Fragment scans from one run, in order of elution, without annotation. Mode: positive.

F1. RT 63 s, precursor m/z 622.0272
125.9926 = 11
245.9373 = 11
247.9361 = 11
267.9491 = 9
269.9415 = 17
287.9504 = 17
289.9482 = 17
290.9325 = 16
291.9423 = 16
311.9520 = 10
329.9657 = 24
331.9554 = 32
333.9540 = 16
349.9652 = 11
351.9622 = 16
353.9553 = 12
393.9708 = 52
395.9687 = 10
413.9771 = 26
415.9721 = 31
455.9880 = 36
457.9904 = 18
475.9937 = 39
477.9897 = 52
540.0068 = 148
541.0056 = 20
558.0172 = 47
622.0291 = 999

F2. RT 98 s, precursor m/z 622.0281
125.9911 = 12
247.9342 = 15
267.9455 = 18
269.9407 = 13
287.9450 = 15
289.9450 = 27
290.9298 = 19
291.9412 = 15
309.9547 = 16
329.9601 = 13
331.9577 = 32
333.9506 = 21
351.9629 = 16
352.9438 = 11
354.9357 = 13
393.9722 = 47
413.9825 = 29
415.9735 = 28
455.9901 = 37
475.9914 = 47
477.9885 = 72
540.0044 = 159
541.0089 = 15
558.0149 = 36
622.0289 = 999

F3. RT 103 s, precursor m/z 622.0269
212.9195 = 14
267.9427 = 15
287.9530 = 20
289.9449 = 15
290.9306 = 16
291.9351 = 15
309.9533 = 16
311.9512 = 17
329.9615 = 14
331.9564 = 27
332.9481 = 12
333.9460 = 15
351.9646 = 12
353.9544 = 13
373.9689 = 16
391.9738 = 11
393.9717 = 58
395.9643 = 12
413.9777 = 32
415.9729 = 22
455.9883 = 49
457.9830 = 14
475.9930 = 46
477.9882 = 74
540.0043 = 204
541.0028 = 27
558.0189 = 41
622.0302 = 999

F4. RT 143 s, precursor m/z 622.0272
125.9945 = 17
129.1018 = 19
206.9709 = 13
245.9414 = 14
247.9333 = 14
267.9462 = 12
269.9416 = 18
274.9327 = 13
287.9510 = 21
289.9426 = 23
290.9288 = 18
309.9544 = 14
311.9513 = 14
331.9576 = 34
333.9549 = 15
351.9656 = 21
353.9546 = 12
393.9708 = 42
413.9768 = 23
415.9772 = 26
455.9877 = 44
475.9959 = 39
477.9888 = 57
478.9912 = 12
540.0053 = 163
541.0125 = 18
558.0162 = 65
622.0298 = 999

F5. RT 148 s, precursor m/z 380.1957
112.0895 = 114
129.1065 = 36
130.0521 = 145
147.0811 = 66
157.1118 = 40
183.1290 = 154
195.0827 = 72
200.1535 = 131
213.0926 = 146
214.0928 = 41
226.1251 = 31
227.1154 = 118
255.1140 = 232
272.1389 = 999
273.1405 = 135
315.1807 = 705
316.1807 = 92
358.1599 = 48
375.1819 = 353
376.1912 = 80
377.1853 = 47

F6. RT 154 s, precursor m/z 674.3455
147.0789 = 89
227.1066 = 37
233.1317 = 145
244.1334 = 999
245.1351 = 104
261.1283 = 57
268.1684 = 40
407.1930 = 41
504.2464 = 51

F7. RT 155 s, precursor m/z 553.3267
147.0803 = 163
183.1524 = 119
211.1473 = 288
227.1071 = 51
230.1193 = 39
244.1335 = 999
245.1346 = 105

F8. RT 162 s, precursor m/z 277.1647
103.0551 = 102
120.0835 = 999
147.0768 = 52
156.0825 = 119
169.1344 = 92
183.1523 = 90
184.0788 = 141
202.0892 = 72
211.1487 = 152
227.1043 = 79

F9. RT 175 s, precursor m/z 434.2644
110.0743 = 81
120.0844 = 146
129.1051 = 404
130.0541 = 127
141.1051 = 127
147.0800 = 269
166.0685 = 56
198.1257 = 70
211.1471 = 63
216.1360 = 213
217.1368 = 250
218.1387 = 67
227.1056 = 175
244.1317 = 999
245.1335 = 167
247.1146 = 99
254.1531 = 134
256.1673 = 191
263.1425 = 200
264.1462 = 58
270.1838 = 91
297.1956 = 184
313.1892 = 66
315.2073 = 188
353.2220 = 136
369.2519 = 165
412.2536 = 105
428.2860 = 125

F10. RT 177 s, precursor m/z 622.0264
110.0763 = 12
127.0887 = 10
155.0840 = 12
171.0794 = 16
226.1258 = 11
244.1342 = 10
245.1289 = 11
247.9399 = 10
269.9423 = 12
287.9506 = 16
289.9479 = 13
290.9310 = 10
329.9620 = 12
331.9547 = 27
351.9606 = 25
373.9628 = 11
393.9732 = 41
411.9842 = 10
413.9769 = 38
415.9808 = 15
455.9896 = 32
457.9886 = 19
475.9945 = 36
477.9905 = 60
540.0062 = 161
541.0119 = 13
558.0140 = 40
622.0305 = 999

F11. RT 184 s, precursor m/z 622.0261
127.0897 = 11
129.1074 = 12
155.0862 = 13
171.0821 = 15
189.0865 = 9
226.1256 = 17
245.1307 = 10
267.9413 = 10
269.9395 = 12
274.9323 = 11
289.9430 = 27
290.9304 = 12
331.9550 = 39
333.9512 = 14
351.9623 = 24
354.9384 = 9
393.9744 = 33
413.9794 = 29
415.9727 = 28
455.9892 = 34
457.9827 = 10
475.9964 = 31
477.9886 = 66
478.9873 = 10
540.0065 = 164
541.0131 = 12
558.0155 = 49
622.0302 = 999

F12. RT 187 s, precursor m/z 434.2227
110.0734 = 999
120.0829 = 234
129.1053 = 802
166.0665 = 209
173.1295 = 105
176.1213 = 267
197.1650 = 100
207.1513 = 252
209.0874 = 140
217.1364 = 100
221.1418 = 144
223.1619 = 155
226.1222 = 506
233.1466 = 96
234.1262 = 155
235.1198 = 147
244.1336 = 210
251.1520 = 168
263.1400 = 959
264.1414 = 203
289.1602 = 169
302.1527 = 238
319.1445 = 105
337.1548 = 203
351.2537 = 140
355.1642 = 228
364.1749 = 180
379.2444 = 105

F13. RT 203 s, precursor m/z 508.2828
120.0833 = 223
127.0884 = 72
129.1043 = 108
136.0790 = 658
147.1143 = 155
155.0845 = 379
171.0788 = 90
183.1534 = 361
217.1358 = 544
218.1416 = 67
226.1562 = 116
229.1577 = 999
230.1595 = 197
233.1329 = 242
240.1711 = 212
244.1689 = 712
245.1387 = 197
249.1650 = 134
252.1371 = 316
261.1282 = 149
302.1670 = 134
304.6914 = 90
337.2258 = 616
338.2281 = 89
365.2203 = 315
366.2248 = 83
399.2039 = 78
484.2924 = 69

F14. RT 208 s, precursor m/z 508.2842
119.0533 = 69
120.0837 = 204
127.0893 = 117
129.1045 = 118
136.0787 = 625
137.0811 = 66
147.1157 = 163
155.0844 = 570
183.1527 = 423
211.1458 = 77
217.1363 = 745
218.1385 = 95
226.1574 = 155
233.1311 = 365
240.1723 = 186
244.1689 = 999
245.1489 = 88
252.1376 = 487
261.1263 = 242
262.1273 = 60
302.1595 = 82
304.6928 = 170
337.2264 = 996
338.2255 = 218
365.2196 = 598
366.2248 = 77
399.2024 = 110
484.2926 = 127

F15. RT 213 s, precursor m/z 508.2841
120.0825 = 110
127.0887 = 65
129.1039 = 59
136.0788 = 444
137.0794 = 65
147.1160 = 61
155.0856 = 480
183.1517 = 409
217.1366 = 642
218.1391 = 98
226.1563 = 92
229.1560 = 93
233.1309 = 206
240.1733 = 208
244.1684 = 708
245.1410 = 80
252.1368 = 424
253.1413 = 65
261.1269 = 183
302.1594 = 82
304.6932 = 88
337.2241 = 999
338.2279 = 252
365.2190 = 451
366.2258 = 124
399.2065 = 65
454.2981 = 67
484.2935 = 90

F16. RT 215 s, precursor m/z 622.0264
110.0735 = 12
125.9914 = 12
183.1497 = 13
217.1343 = 13
229.1587 = 81
248.9188 = 13
267.9416 = 13
269.9426 = 17
287.9510 = 20
289.9468 = 27
290.9349 = 13
311.9516 = 13
326.2097 = 113
327.2097 = 21
331.9575 = 24
337.2304 = 13
351.9643 = 21
352.9472 = 15
393.9749 = 45
413.9771 = 31
415.9735 = 27
455.9878 = 32
475.9941 = 43
477.9891 = 62
540.0055 = 159
541.0062 = 17
558.0175 = 48
622.0305 = 999

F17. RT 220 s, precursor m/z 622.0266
155.0870 = 13
189.0885 = 12
201.1255 = 12
217.1368 = 11
229.1551 = 40
245.9407 = 13
263.1428 = 24
269.9398 = 20
289.9471 = 24
326.2089 = 66
329.9613 = 11
331.9541 = 28
333.9549 = 12
337.2249 = 14
349.9684 = 14
351.9631 = 20
393.9701 = 46
413.9758 = 27
415.9762 = 31
455.9882 = 34
457.9882 = 13
475.9954 = 35
477.9915 = 55
540.0059 = 159
541.0048 = 20
558.0171 = 40
608.3712 = 14
622.0303 = 999

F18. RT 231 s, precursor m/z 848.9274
120.0820 = 35
226.1216 = 42
227.1074 = 37
244.1332 = 364
245.1318 = 76
341.1838 = 999
342.1878 = 196
346.1548 = 42
446.2209 = 33
474.2113 = 136
475.2154 = 30
488.2502 = 33
489.2537 = 35
530.7787 = 39
531.2844 = 40
539.7807 = 38
656.3560 = 32
673.3317 = 35
684.3428 = 135
685.3482 = 44

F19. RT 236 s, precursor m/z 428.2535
169.1354 = 315
171.1171 = 326
181.1017 = 70
197.1316 = 644
198.1351 = 61
199.1116 = 427
201.1266 = 46
202.1090 = 48
234.1611 = 41
236.1441 = 59
254.1537 = 41
263.1426 = 497
264.1457 = 118
268.2013 = 39
270.1885 = 45
279.1713 = 73
280.1683 = 185
285.1890 = 54
296.2003 = 437
297.2012 = 82
298.1805 = 999
299.1819 = 227
360.1949 = 67
369.2504 = 196
379.2327 = 82
395.2624 = 79
397.2467 = 502
398.2482 = 132

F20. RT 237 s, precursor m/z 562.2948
120.0829 = 322
129.1057 = 151
169.1371 = 89
181.0992 = 80
197.1334 = 113
209.0947 = 118
217.1361 = 233
226.1569 = 387
227.1548 = 66
233.1333 = 62
244.1328 = 64
245.1310 = 140
263.1410 = 999
264.1470 = 215
274.1527 = 64
292.1701 = 68
303.1815 = 95
317.1734 = 85
320.1638 = 62
326.1752 = 155
355.2097 = 74
373.2235 = 152
389.2177 = 179
489.2345 = 69
508.2908 = 60
518.2723 = 68
536.2828 = 239
537.2936 = 84

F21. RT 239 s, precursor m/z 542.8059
119.0837 = 55
129.1045 = 51
136.0779 = 36
169.1351 = 154
197.1305 = 312
199.1202 = 50
203.1081 = 46
212.1068 = 37
213.0985 = 37
217.1329 = 56
226.1560 = 56
230.1174 = 212
231.1150 = 38
245.1213 = 33
263.1423 = 999
264.1425 = 176
266.1158 = 49
280.1741 = 44
296.1978 = 211
297.2030 = 49
298.1786 = 110
331.1618 = 102
341.1833 = 33
360.1917 = 515
361.1995 = 84
384.1860 = 37
395.2643 = 39
397.2465 = 56

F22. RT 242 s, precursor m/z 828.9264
115.0887 = 57
147.0782 = 39
181.1002 = 38
198.1253 = 61
209.0944 = 87
226.1235 = 231
244.1323 = 420
245.1312 = 70
278.1530 = 39
296.1635 = 52
306.1488 = 45
323.1765 = 103
341.1847 = 999
342.1867 = 199
367.2359 = 52
377.2234 = 42
395.2303 = 89
406.2097 = 105
408.2585 = 40
434.2036 = 230
435.2068 = 69
436.2523 = 67
526.2700 = 111
531.2559 = 77
644.3383 = 38
645.3420 = 61
673.3384 = 106
674.3385 = 58

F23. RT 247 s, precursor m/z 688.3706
116.0736 = 128
120.0818 = 85
127.0897 = 95
155.0845 = 139
169.1360 = 921
170.1383 = 150
197.1306 = 424
217.1315 = 86
241.0857 = 102
245.1312 = 93
254.1527 = 67
255.0983 = 120
263.1405 = 100
292.1320 = 67
302.1520 = 123
310.2101 = 128
311.2104 = 68
336.1999 = 62
338.1375 = 999
339.1430 = 188
367.2316 = 87
385.2205 = 69
393.2254 = 86
409.2097 = 667
410.2295 = 83
437.2031 = 558
438.2062 = 141
573.3152 = 125

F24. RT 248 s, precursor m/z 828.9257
115.0884 = 67
147.0789 = 50
181.1005 = 55
183.1519 = 37
198.1267 = 92
209.0943 = 130
226.1245 = 250
244.1331 = 487
245.1325 = 83
263.1425 = 53
278.1530 = 45
296.1664 = 56
306.1486 = 41
323.1754 = 92
341.1847 = 999
342.1868 = 179
377.2206 = 45
395.2302 = 126
406.2079 = 99
434.2047 = 247
435.2076 = 53
436.2531 = 81
526.2679 = 115
531.2570 = 70
644.3425 = 43
645.3438 = 71
673.3384 = 127
674.3395 = 52

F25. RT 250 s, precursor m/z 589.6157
120.0833 = 187
129.1047 = 57
136.0798 = 40
169.1382 = 51
183.1531 = 354
184.1561 = 49
199.1803 = 78
211.1471 = 590
212.1495 = 61
217.1352 = 607
218.1383 = 102
226.1615 = 70
227.1734 = 60
231.1736 = 224
245.1308 = 999
246.1333 = 155
263.1427 = 490
264.1476 = 88
306.2239 = 44
324.2322 = 211
326.1720 = 66
358.2152 = 439
359.2194 = 78
389.1886 = 47
441.3081 = 93
443.3007 = 115
471.2983 = 119
472.2982 = 55

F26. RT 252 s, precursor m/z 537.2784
120.0830 = 325
129.1051 = 453
136.0790 = 211
166.0892 = 93
169.1370 = 250
195.1158 = 146
197.1321 = 200
209.0995 = 111
213.1250 = 101
215.1225 = 135
217.1365 = 506
218.1388 = 78
226.1573 = 607
227.1584 = 121
233.1241 = 128
240.1385 = 341
241.1219 = 94
245.1307 = 330
254.1520 = 89
258.1485 = 135
261.1026 = 81
263.1412 = 999
264.1475 = 193
326.1730 = 330
371.1939 = 130
376.1756 = 91
389.1977 = 236
502.2685 = 94

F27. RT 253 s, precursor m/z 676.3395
104.0537 = 61
120.0817 = 65
129.1050 = 55
166.0886 = 79
169.1352 = 99
181.1036 = 72
197.1287 = 62
201.1106 = 67
209.0955 = 94
217.1351 = 204
226.1566 = 332
227.1517 = 42
229.1058 = 90
245.1320 = 111
263.1411 = 999
264.1468 = 170
265.1459 = 41
298.1777 = 44
320.1638 = 39
326.1733 = 92
360.1954 = 43
373.2202 = 48
376.1718 = 160
389.2197 = 96
417.2196 = 38
489.2332 = 43
536.2826 = 39
588.3009 = 37

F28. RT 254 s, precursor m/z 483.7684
140.0734 = 149
169.1368 = 700
170.1380 = 61
184.1429 = 76
185.0946 = 67
195.1078 = 75
197.1322 = 826
198.1353 = 99
263.1418 = 999
264.1438 = 173
266.1177 = 61
268.2063 = 75
292.1317 = 188
294.1862 = 116
296.1996 = 897
297.2049 = 110
310.1435 = 310
360.1926 = 500
361.1952 = 102
365.2565 = 73
367.2729 = 122
381.2157 = 349
382.2190 = 61
393.2536 = 221
395.2665 = 371
396.2682 = 77
409.2091 = 282
410.2111 = 62

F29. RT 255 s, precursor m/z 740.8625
120.0831 = 71
129.1033 = 63
166.0921 = 73
167.0865 = 77
183.1488 = 48
189.0890 = 51
197.1348 = 47
209.0990 = 46
217.1353 = 289
218.1411 = 50
226.1592 = 210
229.1570 = 72
233.0998 = 184
245.1298 = 181
246.1292 = 47
261.0970 = 104
263.1413 = 999
264.1445 = 197
326.1770 = 123
358.1485 = 56
360.1946 = 99
389.2205 = 129
470.2712 = 58
484.3006 = 49
489.2361 = 48
512.2861 = 56
633.3315 = 58
714.3833 = 63

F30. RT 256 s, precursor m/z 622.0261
125.9954 = 14
169.1333 = 9
263.1422 = 9
267.9412 = 19
274.9352 = 9
289.9433 = 16
290.9361 = 13
291.9411 = 10
292.9276 = 12
302.1540 = 16
311.9599 = 9
329.9686 = 18
331.9578 = 28
349.9649 = 10
351.9637 = 20
393.9736 = 50
395.9746 = 10
413.9743 = 27
415.9724 = 27
455.9875 = 31
457.9832 = 11
475.9926 = 37
477.9909 = 55
540.0060 = 124
541.0101 = 27
558.0206 = 42
559.0165 = 12
622.0305 = 999

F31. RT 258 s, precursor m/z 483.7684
140.0722 = 130
169.1367 = 502
170.1413 = 73
184.1420 = 107
185.0958 = 104
197.1310 = 695
198.1340 = 122
263.1428 = 999
264.1446 = 195
266.1169 = 67
268.2021 = 119
292.1317 = 195
294.1819 = 140
296.1996 = 882
297.2037 = 173
310.1427 = 354
311.1411 = 53
337.1889 = 64
360.1941 = 460
361.1960 = 110
367.2749 = 115
381.2167 = 252
382.2149 = 85
393.2534 = 210
395.2667 = 339
396.2685 = 67
409.2101 = 237
410.2118 = 93

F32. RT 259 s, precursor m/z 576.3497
127.0908 = 141
155.0872 = 316
183.1508 = 291
211.1464 = 257
217.1348 = 139
231.1736 = 263
240.1612 = 140
254.1570 = 127
313.6956 = 166
317.1990 = 140
331.1944 = 237
342.2056 = 380
342.7096 = 232
356.2001 = 234
356.7082 = 104
376.2253 = 99
382.2578 = 97
390.2295 = 100
390.7308 = 999
391.2319 = 421
391.7366 = 125
393.2303 = 150
404.7292 = 872
405.2294 = 632
405.7328 = 165
410.2520 = 223
447.2730 = 172
467.2744 = 151

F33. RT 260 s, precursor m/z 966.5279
169.1355 = 46
263.1415 = 190
264.1456 = 37
310.1434 = 36
360.1929 = 999
361.1968 = 212
381.2165 = 45
409.2089 = 157
410.2117 = 47
480.2812 = 52
508.2757 = 210
509.2789 = 62

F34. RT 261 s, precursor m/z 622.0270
155.0853 = 10
169.1342 = 16
267.9432 = 9
269.9391 = 15
274.9322 = 10
287.9522 = 13
289.9458 = 21
290.9298 = 15
291.9432 = 12
302.1533 = 14
309.9567 = 17
311.9501 = 12
329.9589 = 15
331.9556 = 34
333.9556 = 15
351.9609 = 11
393.9717 = 57
395.9644 = 13
413.9780 = 34
415.9766 = 24
455.9896 = 32
457.9845 = 13
475.9926 = 39
477.9907 = 63
540.0043 = 180
541.0125 = 20
558.0143 = 50
622.0293 = 999

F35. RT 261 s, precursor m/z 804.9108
129.1042 = 92
166.0870 = 130
169.1382 = 74
189.0898 = 76
197.1318 = 73
209.0966 = 82
217.1361 = 110
226.1541 = 148
240.1379 = 61
245.1285 = 85
263.1419 = 999
264.1422 = 147
298.1759 = 57
326.1740 = 94
360.1915 = 82
372.1773 = 54
389.1937 = 145
392.1845 = 68
633.3297 = 76

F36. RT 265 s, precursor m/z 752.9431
183.1520 = 45
211.1480 = 56
263.1421 = 596
264.1449 = 96
308.2001 = 53
360.1943 = 999
361.1962 = 227
409.2438 = 35
537.3024 = 32
638.3524 = 46

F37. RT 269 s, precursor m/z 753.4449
183.1516 = 34
195.1141 = 36
211.1464 = 54
263.1414 = 579
264.1443 = 80
308.2002 = 37
360.1938 = 999
361.1969 = 234
362.1995 = 31
409.2443 = 36
537.3041 = 32
638.3493 = 36
751.4372 = 35

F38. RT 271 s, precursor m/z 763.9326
126.0577 = 37
183.1523 = 107
195.1133 = 36
211.1457 = 136
263.1408 = 461
264.1412 = 94
308.1996 = 65
360.1925 = 999
361.1972 = 212
382.1761 = 54
707.3967 = 161
707.8968 = 103
708.3973 = 41

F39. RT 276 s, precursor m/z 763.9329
183.1539 = 85
195.1170 = 50
197.1323 = 36
211.1464 = 193
229.1591 = 38
263.1410 = 453
264.1420 = 101
308.1985 = 80
360.1941 = 999
361.1988 = 306
362.1942 = 42
382.1754 = 42
409.2432 = 37
707.3988 = 208
707.8970 = 129
708.3929 = 53
708.8898 = 37

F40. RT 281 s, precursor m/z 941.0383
136.0789 = 385
169.1376 = 168
181.0992 = 332
183.1536 = 101
197.1333 = 186
211.1476 = 237
231.1728 = 184
258.1058 = 148
275.1069 = 135
292.1324 = 999
293.1338 = 182
310.2153 = 235
324.2325 = 158
326.1751 = 78
367.2351 = 85
404.1495 = 107
421.1730 = 727
422.1735 = 212
441.3084 = 347
442.3103 = 78
510.8059 = 65
518.2225 = 67
559.3327 = 70
615.8723 = 116
617.2910 = 140
730.3751 = 162
730.9568 = 94
731.4360 = 63

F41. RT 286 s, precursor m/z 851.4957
169.1359 = 768
170.1395 = 64
183.1519 = 300
197.1311 = 211
211.1469 = 409
231.1738 = 500
232.1761 = 63
241.0865 = 61
310.2116 = 88
324.2289 = 180
338.1373 = 675
339.1395 = 100
367.2347 = 86
404.7292 = 67
409.2091 = 630
410.2180 = 148
437.2029 = 999
438.2057 = 223
441.3081 = 265
461.2692 = 100
510.8040 = 90
511.3053 = 63
550.2869 = 233
607.3088 = 90
615.8710 = 61
616.3708 = 61
683.3988 = 80
711.3917 = 86

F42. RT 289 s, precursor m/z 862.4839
169.1368 = 424
183.1519 = 159
197.1309 = 138
211.1476 = 245
231.1739 = 320
324.2320 = 97
338.1382 = 399
339.1418 = 78
409.2090 = 354
410.2136 = 86
437.2032 = 550
438.2058 = 135
441.3096 = 174
500.2891 = 131
550.2861 = 166
649.8158 = 163
650.3179 = 100
651.8613 = 74
740.8896 = 93
741.3919 = 93
741.9390 = 116
742.4406 = 99
754.8831 = 117
755.3860 = 103
755.8867 = 73
812.4483 = 112
812.9518 = 83
862.4879 = 999

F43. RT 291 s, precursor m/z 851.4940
169.1368 = 424
183.1525 = 185
197.1311 = 148
211.1473 = 343
231.1735 = 482
310.2150 = 92
324.2317 = 145
338.1379 = 513
339.1410 = 95
367.2386 = 61
409.2112 = 577
410.2155 = 147
437.2041 = 999
438.2060 = 206
441.3085 = 335
442.3116 = 84
461.2705 = 82
496.8091 = 63
510.8033 = 91
517.8108 = 114
550.2881 = 299
551.2894 = 80
607.3073 = 124
615.8740 = 97
616.3757 = 59
616.8503 = 76
683.3989 = 73
711.3948 = 71

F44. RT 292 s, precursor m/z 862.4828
169.1365 = 426
183.1508 = 183
197.1348 = 81
211.1485 = 200
231.1742 = 339
324.2303 = 108
338.1382 = 319
339.1393 = 69
367.2368 = 56
409.2079 = 406
410.2151 = 134
437.2046 = 523
438.2038 = 157
441.3018 = 152
463.2908 = 70
517.8064 = 56
550.2887 = 149
607.3087 = 60
631.3403 = 61
649.8262 = 82
650.3181 = 63
732.9139 = 57
733.4070 = 57
741.9536 = 71
742.4350 = 72
754.8904 = 57
812.4485 = 74
862.4906 = 999

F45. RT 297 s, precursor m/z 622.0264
186.9708 = 10
189.0955 = 14
245.9398 = 9
269.9454 = 15
274.9374 = 11
289.9492 = 23
290.9326 = 19
291.9448 = 11
292.9265 = 11
309.9531 = 10
311.9575 = 10
329.9604 = 12
331.9544 = 40
351.9663 = 13
353.9539 = 12
371.9727 = 11
391.9789 = 12
393.9721 = 44
413.9789 = 30
415.9766 = 25
455.9886 = 30
457.9880 = 15
475.9930 = 41
477.9923 = 60
540.0069 = 165
541.0020 = 18
558.0171 = 42
622.0298 = 999

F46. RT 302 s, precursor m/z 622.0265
125.9951 = 18
247.9433 = 9
267.9446 = 9
269.9421 = 15
274.9342 = 13
287.9473 = 13
288.9426 = 11
289.9448 = 15
290.9326 = 15
309.9520 = 9
311.9482 = 11
331.9575 = 32
351.9672 = 14
353.9607 = 10
371.9724 = 9
373.9645 = 10
393.9703 = 37
413.9766 = 30
415.9731 = 23
455.9925 = 26
475.9904 = 38
477.9878 = 64
478.9903 = 15
540.0068 = 154
541.0068 = 25
558.0147 = 54
559.0101 = 9
622.0302 = 999

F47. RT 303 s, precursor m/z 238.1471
91.0545 = 59
108.0824 = 77
109.0683 = 106
119.0872 = 158
121.0894 = 89
136.1133 = 354
137.1023 = 60
148.0777 = 290
149.0826 = 61
162.0949 = 52
178.1249 = 999
179.1299 = 97
238.1440 = 64

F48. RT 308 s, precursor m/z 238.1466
108.0836 = 59
109.0708 = 104
119.0882 = 96
135.1074 = 42
136.1149 = 233
148.0784 = 382
149.0842 = 68
150.1290 = 67
162.0956 = 76
178.1257 = 999
179.1272 = 109
238.1457 = 98

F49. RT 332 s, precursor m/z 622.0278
267.9431 = 10
269.9362 = 13
274.9383 = 12
287.9460 = 12
289.9469 = 25
290.9369 = 9
291.9485 = 10
311.9473 = 11
329.9595 = 9
331.9582 = 26
333.9484 = 11
351.9633 = 36
353.9477 = 9
371.9689 = 9
373.9700 = 12
393.9703 = 43
395.9644 = 12
411.9798 = 9
413.9811 = 17
415.9802 = 23
455.9887 = 41
457.9818 = 17
475.9945 = 40
477.9905 = 50
540.0056 = 165
541.0102 = 10
558.0151 = 38
622.0303 = 999

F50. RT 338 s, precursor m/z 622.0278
125.9950 = 11
186.9694 = 12
229.9269 = 8
247.9355 = 10
267.9473 = 14
269.9462 = 12
274.9398 = 9
287.9516 = 19
289.9500 = 19
290.9356 = 10
311.9534 = 15
329.9613 = 17
331.9558 = 28
333.9512 = 15
351.9607 = 17
353.9601 = 9
393.9727 = 45
395.9682 = 12
413.9773 = 33
415.9724 = 25
455.9864 = 26
457.9891 = 9
475.9936 = 49
477.9903 = 62
540.0067 = 132
541.0130 = 13
558.0186 = 47
622.0305 = 999

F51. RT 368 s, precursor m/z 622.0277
204.9780 = 9
227.9239 = 11
247.9341 = 13
267.9433 = 15
269.9425 = 15
287.9452 = 13
289.9441 = 18
290.9282 = 17
292.9258 = 9
311.9527 = 16
329.9580 = 9
331.9532 = 33
351.9629 = 17
352.9456 = 8
371.9712 = 8
393.9726 = 42
413.9820 = 22
415.9704 = 18
437.2000 = 12
455.9918 = 52
475.9938 = 26
477.9869 = 70
540.0054 = 155
541.0063 = 23
558.0151 = 57
622.0303 = 999

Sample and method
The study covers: Xanthomonas retroflexus, Paenibacillus amylolyticus
Acquired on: microTOF LC
Preparation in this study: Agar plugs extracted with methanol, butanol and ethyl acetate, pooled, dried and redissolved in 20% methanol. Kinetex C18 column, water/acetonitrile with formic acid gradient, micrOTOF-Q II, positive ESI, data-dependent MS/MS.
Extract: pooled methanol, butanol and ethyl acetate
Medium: 50% tryptic soy agar
Time: 24 h
Study: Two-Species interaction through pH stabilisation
